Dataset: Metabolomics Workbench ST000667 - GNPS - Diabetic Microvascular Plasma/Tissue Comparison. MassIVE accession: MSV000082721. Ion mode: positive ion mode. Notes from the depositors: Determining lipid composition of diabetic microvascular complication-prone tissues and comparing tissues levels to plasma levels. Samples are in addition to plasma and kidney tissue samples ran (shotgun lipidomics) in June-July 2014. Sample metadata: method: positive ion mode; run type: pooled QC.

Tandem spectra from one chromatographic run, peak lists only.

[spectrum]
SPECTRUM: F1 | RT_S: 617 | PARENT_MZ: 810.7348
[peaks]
810.7388: 100%
648.6262: 8%
632.6183: 6%
630.6132: 24%
565.5003: 8%
564.5115: 5%
551.4946: 21%
550.4852: 18%
549.4809: 5%
539.4907: 15%
538.4863: 17%
537.4782: 24%
536.4697: 16%
535.4714: 10%
523.4576: 4%
511.4582: 6%
510.4515: 6%
264.2659: 7%

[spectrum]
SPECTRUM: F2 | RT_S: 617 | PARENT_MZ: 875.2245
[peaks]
871.9517: 2%
857.7411: 47%
839.7289: 5%
603.5203: 28%
602.5176: 23%
601.5062: 67%
600.5023: 51%
599.4990: 13%
579.5204: 10%
578.5176: 10%
577.5058: 100%
576.5023: 93%
575.4941: 58%
574.4859: 30%
573.4827: 9%
264.2387: 3%
263.2351: 4%

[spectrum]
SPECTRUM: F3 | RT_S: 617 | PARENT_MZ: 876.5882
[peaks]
859.7502: 36%
858.7370: 21%
691.6537: 5%
605.5306: 8%
604.5245: 21%
603.5175: 43%
602.5089: 60%
601.5052: 57%
600.5012: 19%
599.5027: 7%
581.5307: 6%
580.5254: 8%
579.5135: 34%
578.5090: 89%
577.5021: 100%
576.4990: 72%
575.4926: 42%
574.4889: 12%

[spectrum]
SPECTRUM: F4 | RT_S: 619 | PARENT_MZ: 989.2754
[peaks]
989.2755: 100%
944.7145: 8%
906.7448: 18%
904.7405: 5%
904.7112: 4%
903.7449: 37%
903.7095: 8%
503.1049: 10%
445.1190: 38%
429.0854: 37%
371.1017: 62%
355.0681: 73%
341.0167: 21%
297.0773: 8%
281.0505: 15%
266.9969: 8%
223.0654: 6%
221.0871: 4%

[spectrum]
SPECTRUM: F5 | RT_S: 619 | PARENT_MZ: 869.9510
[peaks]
603.5355: 8%
601.5620: 7%
601.5128: 79%
599.4938: 7%
589.5160: 82%
587.5028: 93%
577.5248: 12%
575.5003: 99%
573.5021: 10%
573.4736: 16%
563.5234: 17%
563.5004: 98%
561.4794: 100%
559.7041: 5%
551.4991: 7%
547.4630: 7%
543.4763: 5%
313.2704: 5%

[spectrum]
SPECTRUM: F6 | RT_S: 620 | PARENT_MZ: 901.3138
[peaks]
884.7612: 5%
883.7594: 50%
865.7482: 5%
605.5364: 10%
604.5302: 14%
603.5216: 100%
602.5179: 87%
601.5088: 93%
600.5031: 59%
599.4990: 18%
339.2864: 2%
265.2501: 2%
264.2401: 2%
263.2351: 3%

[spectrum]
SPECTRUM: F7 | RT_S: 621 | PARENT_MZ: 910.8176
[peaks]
907.8480: 5%
893.7523: 60%
828.7062: 80%
637.5139: 49%
625.5190: 10%
623.4988: 9%
613.5118: 14%
611.4990: 52%
603.5285: 9%
601.5150: 20%
591.5309: 12%
589.5151: 45%
577.5145: 100%
575.4965: 6%
563.4968: 6%
339.2868: 9%
313.2710: 7%
299.2360: 7%

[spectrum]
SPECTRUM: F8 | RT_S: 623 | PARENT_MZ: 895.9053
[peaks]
892.9043: 12%
869.7845: 7%
869.7402: 6%
848.6387: 6%
829.7059: 6%
827.7007: 33%
615.5508: 5%
615.4979: 5%
603.5328: 22%
601.5140: 85%
599.4949: 49%
589.5092: 100%
587.4934: 84%
575.4871: 6%
573.4825: 5%
549.4926: 6%
525.4769: 5%
263.2305: 6%

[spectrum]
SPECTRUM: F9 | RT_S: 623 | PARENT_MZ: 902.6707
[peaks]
885.7579: 32%
884.7800: 4%
628.5228: 5%
614.8864: 4%
613.8851: 42%
612.8752: 5%
606.5410: 4%
605.5360: 16%
604.5222: 19%
603.5195: 25%
602.5143: 20%
601.5023: 15%
600.4926: 5%
599.5032: 3%
598.8589: 7%
597.8573: 100%
596.8530: 6%
59.0631: 6%

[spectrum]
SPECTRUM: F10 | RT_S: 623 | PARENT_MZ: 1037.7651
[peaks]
1037.7764: 38%
1037.7502: 68%
903.7207: 7%
879.7303: 47%
855.7352: 7%
855.7225: 8%
853.7272: 14%
853.6911: 21%
843.6753: 20%
822.7649: 9%
669.4130: 6%
627.5283: 33%
625.5150: 32%
603.5418: 7%
601.5011: 13%
575.5057: 9%
195.0353: 100%
116.9702: 6%

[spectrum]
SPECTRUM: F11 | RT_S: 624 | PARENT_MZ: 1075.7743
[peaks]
1075.7727: 100%
1057.9142: 2%
1028.8350: 4%
881.7409: 51%
880.7279: 5%
880.7055: 3%
879.7475: 2%
855.7075: 2%
854.7426: 3%
853.7411: 2%
853.7171: 6%
848.7703: 3%
848.7456: 6%
575.4956: 2%
549.4799: 2%
217.0120: 5%
195.0349: 85%
116.9707: 4%

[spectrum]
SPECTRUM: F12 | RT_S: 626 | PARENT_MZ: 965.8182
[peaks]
965.8140: 100%
962.7197: 1%
948.6758: 2%
921.6846: 2%
905.6928: 7%
883.7975: 1%
883.7567: 5%
883.7310: 3%
880.7381: 57%
879.7339: 1%
854.7351: 3%
853.7319: 1%
597.4722: 1%
575.4965: 3%
59.0636: 7%

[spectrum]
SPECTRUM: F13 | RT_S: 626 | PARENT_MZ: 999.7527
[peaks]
999.7474: 60%
982.6854: 18%
957.7343: 4%
939.7509: 18%
922.6317: 9%
921.7217: 5%
879.7346: 12%
854.7437: 3%
853.7073: 5%
602.5148: 4%
576.5065: 2%
575.4917: 10%
355.0667: 2%
195.0357: 100%
116.9683: 9%

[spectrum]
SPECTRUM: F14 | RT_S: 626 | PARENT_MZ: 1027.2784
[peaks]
1027.2849: 42%
854.7189: 2%
446.1135: 4%
445.1189: 12%
430.0897: 4%
429.0845: 8%
372.1026: 4%
371.0987: 19%
356.0679: 6%
355.0691: 24%
342.0236: 2%
341.0145: 8%
299.0654: 3%
297.0810: 4%
281.0540: 6%
196.0395: 15%
195.0356: 100%
116.9685: 7%

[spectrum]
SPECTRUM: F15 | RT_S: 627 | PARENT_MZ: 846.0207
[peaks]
660.6256: 36%
660.6013: 97%
600.4997: 93%
548.4821: 67%
184.0735: 100%

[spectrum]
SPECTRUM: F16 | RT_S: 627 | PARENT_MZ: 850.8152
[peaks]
833.7396: 3%
605.5378: 3%
604.5305: 3%
579.5207: 19%
578.5176: 17%
577.5059: 100%
576.5027: 87%
575.4990: 26%
553.5053: 33%
552.5023: 34%
551.4930: 29%
550.4872: 18%
549.4821: 7%

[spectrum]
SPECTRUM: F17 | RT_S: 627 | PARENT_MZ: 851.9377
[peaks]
834.7450: 5%
606.5394: 3%
605.5367: 3%
580.5222: 15%
579.5207: 18%
578.5104: 88%
577.5065: 100%
576.5018: 51%
575.4993: 10%
554.5070: 28%
553.5052: 37%
552.4991: 34%
551.4905: 23%
550.4846: 11%
549.4829: 4%

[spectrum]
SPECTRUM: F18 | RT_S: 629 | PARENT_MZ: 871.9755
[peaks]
854.7133: 20%
686.6456: 18%
645.8183: 17%
601.4910: 100%
600.5101: 67%
574.4805: 49%
184.0690: 46%

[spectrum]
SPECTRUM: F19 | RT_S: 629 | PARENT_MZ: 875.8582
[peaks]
872.9686: 6%
858.7559: 35%
840.7442: 6%
604.5333: 30%
603.5319: 14%
602.5172: 100%
601.5138: 73%
578.5167: 84%
577.5138: 66%
576.5016: 96%
575.4987: 74%
574.4867: 9%
573.4833: 5%
339.2888: 3%
313.2731: 3%
265.2520: 4%
264.2398: 3%
263.2365: 6%

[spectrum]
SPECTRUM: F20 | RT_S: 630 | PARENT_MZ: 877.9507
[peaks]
874.9656: 3%
860.7614: 24%
842.7532: 4%
606.5386: 11%
605.5347: 12%
604.5250: 76%
603.5224: 79%
602.5178: 41%
601.5120: 10%
580.5238: 51%
579.5213: 68%
578.5132: 100%
577.5073: 95%
576.5022: 52%
575.4981: 16%
574.4890: 2%
265.2495: 2%
264.2391: 2%

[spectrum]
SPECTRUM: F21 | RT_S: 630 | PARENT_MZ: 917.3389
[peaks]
917.3392: 100%
614.8893: 5%
613.8879: 52%
612.8814: 89%
611.8747: 8%

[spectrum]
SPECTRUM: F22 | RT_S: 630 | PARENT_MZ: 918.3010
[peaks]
614.8926: 12%
613.8887: 100%
612.8824: 13%

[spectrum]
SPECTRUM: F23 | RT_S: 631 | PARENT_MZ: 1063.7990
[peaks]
905.7556: 100%
901.7894: 6%
869.7493: 9%
577.1201: 6%
503.1027: 18%
446.1206: 11%
445.1158: 39%
430.0781: 6%
429.0907: 47%
372.1028: 17%
371.0997: 64%
356.0721: 16%
355.0686: 81%
342.0202: 6%
341.0163: 26%
297.0826: 9%
281.0507: 25%
266.9991: 8%

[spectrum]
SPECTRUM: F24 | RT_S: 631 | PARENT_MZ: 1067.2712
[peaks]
905.7814: 28%
447.1155: 40%
446.1134: 27%
431.0836: 43%
430.0891: 31%
429.0856: 43%
374.1038: 59%
373.0982: 75%
372.0992: 68%
371.0994: 91%
358.0670: 43%
357.0627: 80%
356.0728: 63%
355.0694: 100%
342.0165: 26%
341.0168: 35%
281.0507: 37%
195.0356: 37%

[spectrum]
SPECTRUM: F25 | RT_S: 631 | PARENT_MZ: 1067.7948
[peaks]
1067.7936: 93%
1050.7195: 4%
1007.7393: 11%
905.7462: 100%
506.1206: 4%
447.1212: 11%
432.0914: 5%
431.0835: 4%
430.0890: 7%
373.0969: 13%
372.0996: 6%
371.0928: 14%
357.0649: 10%
356.0694: 6%
355.0677: 15%
281.0481: 6%
237.0829: 5%
195.0358: 21%

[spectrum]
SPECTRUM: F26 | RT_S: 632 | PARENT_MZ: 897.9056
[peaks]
880.7326: 13%
880.6924: 5%
871.7720: 6%
871.7366: 4%
617.5571: 18%
617.5273: 7%
615.5222: 14%
603.5278: 63%
601.5090: 45%
600.5122: 19%
591.5248: 54%
590.2416: 3%
589.5101: 100%
575.5223: 6%
575.4982: 14%
563.5056: 3%
339.2893: 11%
265.2511: 5%

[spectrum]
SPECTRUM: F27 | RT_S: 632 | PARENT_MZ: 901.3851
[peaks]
884.7704: 10%
883.7673: 20%
865.7542: 3%
627.5297: 4%
605.5449: 5%
604.5336: 21%
603.5280: 78%
602.5184: 28%
601.5124: 100%
600.5028: 6%
599.4990: 24%
577.5146: 2%
339.2883: 3%
265.2528: 3%
263.2369: 3%

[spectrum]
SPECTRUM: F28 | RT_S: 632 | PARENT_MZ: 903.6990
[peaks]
886.7759: 30%
885.7728: 4%
868.7652: 3%
630.5410: 2%
629.5380: 2%
607.5538: 3%
606.5392: 45%
605.5363: 62%
604.5269: 97%
603.5212: 100%
602.5151: 64%
601.5091: 28%
600.5012: 9%
599.4988: 3%
578.5138: 2%
59.0634: 5%

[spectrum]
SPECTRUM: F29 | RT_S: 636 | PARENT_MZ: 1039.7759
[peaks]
986.7488: 3%
986.7222: 3%
979.6882: 4%
881.7516: 100%
857.7445: 6%
855.7502: 6%
577.5296: 2%
195.0345: 18%

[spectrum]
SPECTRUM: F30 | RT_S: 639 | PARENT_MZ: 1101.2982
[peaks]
1101.3010: 62%
907.7631: 100%
876.8004: 6%
577.5077: 10%
503.0916: 4%
447.1107: 2%
445.1191: 22%
431.0855: 2%
429.1064: 9%
429.0785: 9%
372.1048: 10%
371.0995: 17%
357.0744: 6%
356.0594: 5%
355.0829: 7%
355.0658: 18%
341.0117: 5%
281.0430: 9%
